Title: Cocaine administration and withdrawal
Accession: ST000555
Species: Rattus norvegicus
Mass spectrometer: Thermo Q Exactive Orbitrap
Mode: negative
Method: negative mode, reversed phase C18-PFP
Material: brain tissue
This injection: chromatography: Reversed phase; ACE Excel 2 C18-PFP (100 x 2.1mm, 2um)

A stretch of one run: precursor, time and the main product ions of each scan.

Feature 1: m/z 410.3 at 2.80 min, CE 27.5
#|mz|abundance
1|128.0|30
2|219.1|12
3|262.6|5
4|263.2|39
5|264.3|6
6|281.1|100
7|282.2|14
8|348.2|4
9|365.1|3
10|366.3|10
11|391.6|6
12|392.2|94
13|393.3|20

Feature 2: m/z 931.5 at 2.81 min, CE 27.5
#|mz|abundance
1|630.5|3
2|666.5|3
3|710.4|7
4|711.5|4
5|869.3|3
6|895.4|17
7|896.4|7
8|913.5|100
9|914.4|49

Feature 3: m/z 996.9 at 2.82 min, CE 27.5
#|mz|abundance
1|554.4|5
2|680.3|6
3|805.1|12
4|943.9|5
5|956.7|11
6|965.6|74
7|966.2|100
8|969.6|3
9|972.8|4
10|974.8|24
11|975.6|5
12|978.7|66
13|979.6|16
14|987.6|8

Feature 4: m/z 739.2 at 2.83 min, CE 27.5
#|mz|abundance
1|637.1|6
2|646.0|10
3|665.7|5
4|666.5|4
5|699.1|24
6|699.9|4
7|708.2|100
8|709.0|14
9|710.2|10
10|711.4|3
11|717.1|12
12|721.1|87
13|721.9|16
14|730.0|51

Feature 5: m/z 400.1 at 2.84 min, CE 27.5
#|mz|abundance
1|190.0|24
2|192.0|85
3|207.1|33
4|383.0|100

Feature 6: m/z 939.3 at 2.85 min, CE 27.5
#|mz|abundance
1|748.2|12
2|829.0|10
3|829.9|5
4|837.9|5
5|899.4|9
6|900.1|12
7|907.2|4
8|908.4|100
9|909.2|76
10|915.3|4
11|916.3|6
12|917.4|16
13|918.2|20
14|920.0|4
15|921.3|68
16|922.1|46
17|929.9|9
18|930.7|6

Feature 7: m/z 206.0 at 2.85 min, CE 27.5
#|mz|abundance
1|161.1|9
2|162.1|100

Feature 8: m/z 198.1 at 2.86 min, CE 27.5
#|mz|abundance
1|180.9|100

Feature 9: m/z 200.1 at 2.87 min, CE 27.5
#|mz|abundance
1|182.0|19
2|183.0|100

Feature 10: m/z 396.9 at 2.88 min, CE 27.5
#|mz|abundance
1|198.1|100

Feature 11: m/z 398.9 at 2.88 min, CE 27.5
#|mz|abundance
1|198.0|100
2|199.0|64
3|200.0|31

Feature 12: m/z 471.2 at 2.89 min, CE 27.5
#|mz|abundance
1|398.1|6
2|410.2|4
3|436.3|8
4|453.1|45
5|454.1|100

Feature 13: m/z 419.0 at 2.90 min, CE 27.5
#|mz|abundance
1|180.9|17
2|198.0|100
3|198.9|4
4|401.1|7

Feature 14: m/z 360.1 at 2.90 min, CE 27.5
#|mz|abundance
1|198.0|23
2|270.0|100
3|300.0|5
4|312.0|50
5|342.2|4

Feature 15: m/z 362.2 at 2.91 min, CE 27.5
#|mz|abundance
1|198.1|5
2|199.0|8
3|200.0|23
4|270.0|14
5|271.0|45
6|272.1|100
7|302.1|5
8|312.3|3
9|313.2|31
10|314.0|47
11|344.1|4

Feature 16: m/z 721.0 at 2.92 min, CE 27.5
#|mz|abundance
1|270.0|26
2|312.0|11
3|360.0|100

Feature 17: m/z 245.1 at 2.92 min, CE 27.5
#|mz|abundance
1|201.2|100

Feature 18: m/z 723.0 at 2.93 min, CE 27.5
#|mz|abundance
1|270.0|24
2|271.1|8
3|312.0|10
4|313.2|4
5|360.0|100
6|361.1|34

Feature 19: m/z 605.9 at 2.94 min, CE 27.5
#|mz|abundance
1|198.0|10
2|270.0|17
3|312.2|7
4|360.1|100
5|575.1|3

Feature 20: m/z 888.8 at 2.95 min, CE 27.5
#|mz|abundance
1|737.2|50
2|738.0|10
3|746.0|6
4|776.9|10
5|777.6|8
6|786.1|58
7|786.9|12
8|870.7|100
9|871.6|30
10|879.5|10

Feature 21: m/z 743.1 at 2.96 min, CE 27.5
#|mz|abundance
1|270.0|6
2|292.1|7
3|312.1|4
4|360.0|9
5|491.0|9
6|563.1|14
7|581.0|51
8|582.1|3
9|653.0|100
10|654.1|10

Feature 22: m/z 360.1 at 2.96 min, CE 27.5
#|mz|abundance
1|198.0|22
2|270.0|100
3|282.0|3
4|300.0|5
5|312.0|41
6|324.1|7
7|342.1|7

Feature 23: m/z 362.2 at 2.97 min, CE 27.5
#|mz|abundance
1|198.0|6
2|198.9|6
3|200.1|25
4|270.1|17
5|271.1|56
6|272.1|100
7|302.1|7
8|312.1|3
9|313.1|23
10|314.0|46
11|325.1|4
12|326.2|8
13|343.0|6
14|344.0|9

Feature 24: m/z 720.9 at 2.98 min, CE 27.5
#|mz|abundance
1|270.0|27
2|312.0|9
3|342.1|3
4|360.1|100
5|709.9|5

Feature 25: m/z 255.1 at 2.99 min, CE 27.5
#|mz|abundance
1|211.2|3
2|212.0|27
3|213.1|4
4|240.0|100
5|241.0|16
6|255.1|7

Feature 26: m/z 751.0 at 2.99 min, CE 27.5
#|mz|abundance
1|255.1|36
2|375.1|100

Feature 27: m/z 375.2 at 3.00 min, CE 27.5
#|mz|abundance
1|241.1|3
2|255.1|100

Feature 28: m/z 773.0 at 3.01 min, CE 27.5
#|mz|abundance
1|396.2|3
2|397.1|22
3|457.2|6
4|472.4|3
5|494.5|5
6|529.5|3
7|533.3|16
8|535.4|5
9|542.3|6
10|543.2|12
11|621.7|3
12|622.4|5
13|653.2|100
14|655.3|4
15|657.3|4
16|696.5|3
17|753.4|19
18|754.4|5

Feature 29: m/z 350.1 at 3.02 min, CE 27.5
#|mz|abundance
1|306.0|100

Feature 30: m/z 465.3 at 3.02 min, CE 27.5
#|mz|abundance
1|190.0|15
2|191.1|3
3|192.1|12
4|271.0|12
5|272.0|100
6|273.1|11

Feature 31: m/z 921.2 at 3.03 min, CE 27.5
#|mz|abundance
1|787.7|10
2|788.5|5
3|809.7|91
4|810.5|19
5|811.1|5
6|890.1|100
7|890.9|20
8|891.6|4
9|897.1|13
10|898.0|7
11|899.0|6
12|899.6|5
13|903.4|24
14|904.1|15
15|911.9|18

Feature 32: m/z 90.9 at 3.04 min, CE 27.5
#|mz|abundance
1|59.1|5
2|70.9|9
3|75.0|1
4|88.9|3
5|90.9|100

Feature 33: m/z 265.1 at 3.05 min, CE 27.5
#|mz|abundance
1|152.1|4
2|193.9|100
3|195.0|10
4|206.1|14
5|223.0|4

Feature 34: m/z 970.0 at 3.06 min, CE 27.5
#|mz|abundance
1|349.3|5
2|737.0|14
3|737.6|13
4|746.1|5
5|776.9|6
6|777.6|5
7|786.2|35
8|787.1|3
9|952.3|100
10|953.1|23

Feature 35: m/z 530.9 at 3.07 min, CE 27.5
#|mz|abundance
1|265.1|100

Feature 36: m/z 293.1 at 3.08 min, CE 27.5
#|mz|abundance
1|249.0|100
2|250.1|10

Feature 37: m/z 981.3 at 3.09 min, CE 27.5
#|mz|abundance
1|349.3|31
2|350.3|8
3|684.2|14
4|745.1|12
5|748.0|20
6|756.9|11
7|787.9|24
8|789.1|11
9|797.1|100
10|797.9|29
11|802.5|15
12|803.6|8
13|824.2|9
14|881.9|9
15|888.5|8
16|916.5|15
17|963.6|42
18|972.0|50

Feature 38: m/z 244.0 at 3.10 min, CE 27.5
#|mz|abundance
1|225.9|11
2|226.8|100

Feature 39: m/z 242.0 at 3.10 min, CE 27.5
#|mz|abundance
1|225.0|100

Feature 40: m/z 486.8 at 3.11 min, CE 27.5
#|mz|abundance
1|225.0|7
2|227.0|5
3|242.0|100
4|243.0|24
5|244.0|74

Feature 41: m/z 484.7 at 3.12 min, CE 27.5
#|mz|abundance
1|225.1|5
2|242.0|100

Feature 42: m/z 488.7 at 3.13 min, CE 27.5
#|mz|abundance
1|226.2|3
2|227.0|6
3|242.0|62
4|243.0|63
5|243.9|100
6|245.0|54
7|265.1|3

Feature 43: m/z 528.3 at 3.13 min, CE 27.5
#|mz|abundance
1|244.1|4
2|282.0|3
3|300.2|20
4|301.2|7
5|334.2|23
6|335.1|6
7|358.2|9
8|366.2|100
9|367.2|16
10|390.2|5
11|453.5|3
12|493.3|4
13|508.9|18
14|510.1|10
15|511.0|8

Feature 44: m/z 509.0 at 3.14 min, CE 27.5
#|mz|abundance
1|225.0|18
2|226.0|3
3|227.0|16
4|241.9|100
5|243.0|19
6|244.0|83
7|245.0|5
8|265.2|6
9|491.3|4

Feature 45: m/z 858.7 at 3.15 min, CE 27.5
#|mz|abundance
1|747.7|100
2|748.5|12

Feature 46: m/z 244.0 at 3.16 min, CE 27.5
#|mz|abundance
1|225.9|11
2|226.9|100
3|228.0|7

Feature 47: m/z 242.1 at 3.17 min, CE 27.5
#|mz|abundance
1|224.9|100
2|225.9|7

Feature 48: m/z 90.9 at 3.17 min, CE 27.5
#|mz|abundance
1|59.0|6
2|71.0|8
3|88.9|2
4|90.9|100

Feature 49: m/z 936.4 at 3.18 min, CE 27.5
#|mz|abundance
1|679.5|4
2|696.5|13
3|697.4|9
4|714.4|100
5|715.5|27
6|825.7|9
7|826.3|4
8|904.0|4

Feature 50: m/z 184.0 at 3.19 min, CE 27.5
#|mz|abundance
1|57.1|4
2|69.0|6
3|88.9|41
4|96.8|5
5|101.1|6
6|109.0|4
7|112.9|9
8|121.0|5
9|139.1|100
10|140.0|15
11|141.1|4
12|146.6|5
13|151.1|5
14|152.8|7
15|156.0|5
16|165.1|51
17|166.0|5
18|166.8|7

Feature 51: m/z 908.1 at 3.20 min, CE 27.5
#|mz|abundance
1|788.1|7
2|788.9|4
3|797.1|100
4|798.0|17

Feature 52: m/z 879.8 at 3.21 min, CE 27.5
#|mz|abundance
1|763.3|23
2|771.9|100
3|772.6|70
4|773.2|40
5|788.8|13
6|789.6|17
7|790.4|9
8|797.7|43
9|798.7|23
10|804.5|11
11|806.5|25
12|814.0|14
13|820.9|28
14|856.8|16
15|861.7|100
16|862.6|56
17|863.6|12
18|870.6|98

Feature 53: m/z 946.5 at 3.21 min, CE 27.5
#|mz|abundance
1|482.2|23
2|483.3|5
3|833.6|4
4|898.6|10
5|899.5|6
6|916.5|100
7|917.5|50
8|928.5|31
9|929.6|12

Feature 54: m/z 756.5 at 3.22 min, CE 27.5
#|mz|abundance
1|348.1|19
2|447.3|19
3|502.3|6
4|521.4|9
5|546.4|100
6|547.4|5
7|611.5|8
8|619.4|16
9|646.6|8
10|694.5|14
11|712.4|61
12|713.3|26
13|724.5|6
14|734.7|7
15|737.9|37
16|738.6|86
17|739.5|45
18|744.5|13

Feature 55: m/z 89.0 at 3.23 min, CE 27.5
#|mz|abundance
1|89.0|100

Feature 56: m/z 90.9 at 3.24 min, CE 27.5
#|mz|abundance
1|59.0|6
2|70.9|8
3|88.9|4
4|91.0|100

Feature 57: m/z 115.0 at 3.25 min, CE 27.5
#|mz|abundance
1|71.0|2
2|96.9|2
3|115.0|100

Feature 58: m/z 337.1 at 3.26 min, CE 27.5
#|mz|abundance
1|293.1|100
2|294.2|7

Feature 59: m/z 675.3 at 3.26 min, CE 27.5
#|mz|abundance
1|277.0|7
2|278.1|5
3|293.2|34
4|294.2|5
5|337.1|100
6|338.1|12

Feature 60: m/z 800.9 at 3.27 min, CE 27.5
#|mz|abundance
1|690.1|100

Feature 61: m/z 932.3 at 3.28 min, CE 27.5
#|mz|abundance
1|748.1|14
2|757.1|7
3|891.7|5
4|900.8|100
5|901.8|38
6|908.6|7
7|909.5|16
8|910.3|12
9|913.7|56
10|914.6|28
11|922.8|35
12|923.7|3

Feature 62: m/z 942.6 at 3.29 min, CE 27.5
#|mz|abundance
1|539.3|8
2|637.2|15
3|664.4|6
4|862.2|13
5|897.5|34
6|898.7|16
7|902.8|7
8|908.6|8
9|909.5|9
10|911.8|100
11|912.6|31
12|915.6|7
13|919.5|17
14|920.5|35
15|921.3|26
16|924.4|19
17|925.2|28
18|933.8|10

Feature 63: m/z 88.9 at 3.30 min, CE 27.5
#|mz|abundance
1|88.3|10
2|88.9|100

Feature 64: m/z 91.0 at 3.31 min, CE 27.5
#|mz|abundance
1|59.0|5
2|70.9|8
3|75.0|1
4|89.0|3
5|90.9|100

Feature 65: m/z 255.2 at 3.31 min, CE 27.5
#|mz|abundance
1|73.9|13
2|131.1|8
3|180.1|16
4|211.0|100
5|212.1|12
6|222.1|4
7|237.0|13
8|255.2|14

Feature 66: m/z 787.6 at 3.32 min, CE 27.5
#|mz|abundance
1|694.8|5
2|743.1|65
3|744.1|3
4|765.0|5
5|769.6|20
6|770.5|3
7|775.6|100

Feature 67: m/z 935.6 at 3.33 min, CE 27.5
#|mz|abundance
1|539.3|89
2|540.2|21
3|557.2|20
4|619.3|52
5|620.3|14
6|637.2|100
7|638.3|30
8|803.0|57
9|824.2|28
10|902.8|17
11|905.2|20
12|913.5|16
13|914.3|18
14|917.1|66
15|918.0|29
16|919.0|18
17|924.6|14
18|926.0|58

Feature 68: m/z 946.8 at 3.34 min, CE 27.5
#|mz|abundance
1|466.9|8
2|561.4|12
3|562.4|11
4|659.5|21
5|721.6|24
6|830.4|20
7|831.7|8
8|880.2|100
9|881.2|24
10|884.1|13
11|907.2|16
12|920.6|11
13|927.4|12
14|928.4|89
15|929.2|93
16|930.2|43
17|936.0|25
18|938.0|11

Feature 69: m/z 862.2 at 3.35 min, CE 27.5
#|mz|abundance
1|723.7|38
2|724.6|8
3|732.6|10
4|750.8|7
5|763.6|49
6|764.5|14
7|772.6|100
8|773.5|34
9|781.1|6
10|797.8|5
11|803.9|8
12|831.1|19
13|831.9|7
14|839.9|11
15|843.6|16
16|844.5|38
17|845.4|7
18|853.1|38

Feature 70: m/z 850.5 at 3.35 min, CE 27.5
#|mz|abundance
1|678.5|13
2|679.5|5
3|832.5|100
4|833.6|39

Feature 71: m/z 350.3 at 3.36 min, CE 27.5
#|mz|abundance
1|211.1|12
2|245.0|23
3|263.0|100
4|264.1|7

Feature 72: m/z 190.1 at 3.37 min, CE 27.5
#|mz|abundance
1|146.9|100
2|148.0|7
3|175.0|14
4|190.0|35

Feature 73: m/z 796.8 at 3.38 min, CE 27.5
#|mz|abundance
1|704.8|4
2|746.6|3
3|752.3|52
4|753.0|19
5|778.8|16
6|779.5|9
7|784.9|100

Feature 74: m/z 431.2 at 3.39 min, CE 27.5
#|mz|abundance
1|241.1|18
2|273.1|28
3|275.1|29
4|290.2|11
5|305.2|50
6|306.1|9
7|317.2|10
8|319.1|79
9|320.0|10
10|337.0|8
11|349.1|100
12|350.3|16
13|351.2|90
14|352.2|17
15|355.3|20
16|386.5|11
17|412.3|20
18|413.2|12
